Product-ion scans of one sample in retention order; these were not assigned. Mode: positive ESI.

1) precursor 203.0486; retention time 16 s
1. 101.009 : 5
2. 119.017 : 4
3. 124.024 : 6
4. 142.036 : 3
5. 143.019 : 6
6. 161.027 : 9
7. 176.020 : 2
8. 179.039 : 15
9. 180.038 : 2
10. 203.050 : 100

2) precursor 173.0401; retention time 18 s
1. 84.961 : 6
2. 128.018 : 3
3. 129.100 : 3
4. 131.002 : 3
5. 143.994 : 4
6. 155.974 : 6
7. 157.060 : 3
8. 157.096 : 4
9. 162.042 : 6
10. 173.040 : 100

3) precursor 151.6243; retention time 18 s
1. 82.019 : 11
2. 103.863 : 9
3. 110.008 : 87
4. 114.128 : 14
5. 128.020 : 100
6. 129.018 : 15
7. 137.028 : 10
8. 141.043 : 12
9. 146.025 : 20
10. 147.028 : 15

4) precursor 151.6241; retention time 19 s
1. 105.050 : 16
2. 106.047 : 17
3. 110.008 : 35
4. 110.035 : 21
5. 128.017 : 33
6. 129.098 : 23
7. 134.032 : 24
8. 135.028 : 100
9. 146.028 : 27
10. 150.053 : 37

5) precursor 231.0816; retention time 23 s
1. 87.053 : 6
2. 100.074 : 9
3. 141.956 : 6
4. 152.072 : 6
5. 162.966 : 7
6. 177.008 : 7
7. 179.041 : 7
8. 212.088 : 7
9. 214.066 : 6
10. 231.081 : 100

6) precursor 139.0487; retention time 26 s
1. 74.974 : 4
2. 98.974 : 29
3. 116.981 : 21
4. 121.040 : 6
5. 124.974 : 10
6. 129.971 : 5
7. 134.996 : 7
8. 139.048 : 100

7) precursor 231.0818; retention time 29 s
1. 98.974 : 6
2. 144.954 : 7
3. 148.979 : 7
4. 152.067 : 6
5. 168.981 : 6
6. 194.049 : 6
7. 203.048 : 6
8. 207.011 : 9
9. 219.055 : 6
10. 231.084 : 100

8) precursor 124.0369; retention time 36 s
1. 84.956 : 9
2. 101.007 : 9
3. 106.064 : 12
4. 124.038 : 100

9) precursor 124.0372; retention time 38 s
1. 81.068 : 5
2. 84.957 : 15
3. 95.048 : 4
4. 121.013 : 8
5. 124.037 : 100

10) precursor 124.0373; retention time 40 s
1. 78.034 : 6
2. 79.053 : 5
3. 90.015 : 6
4. 124.038 : 100

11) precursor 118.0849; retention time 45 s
1. 101.060 : 13
2. 118.085 : 100

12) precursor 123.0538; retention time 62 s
1. 80.049 : 18
2. 85.025 : 24
3. 119.023 : 14
4. 123.054 : 100

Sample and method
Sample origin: Mus musculus
Instrument: maXis
Antibiotics: none
Genotype: wild type
Method: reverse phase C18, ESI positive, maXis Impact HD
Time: 11 months
Material: feces
Treatment: normal chow diet
Strain: C57Bl/6
Extract: ethanol-water (9:1)
Health: NASH,lean, adenomas
Title: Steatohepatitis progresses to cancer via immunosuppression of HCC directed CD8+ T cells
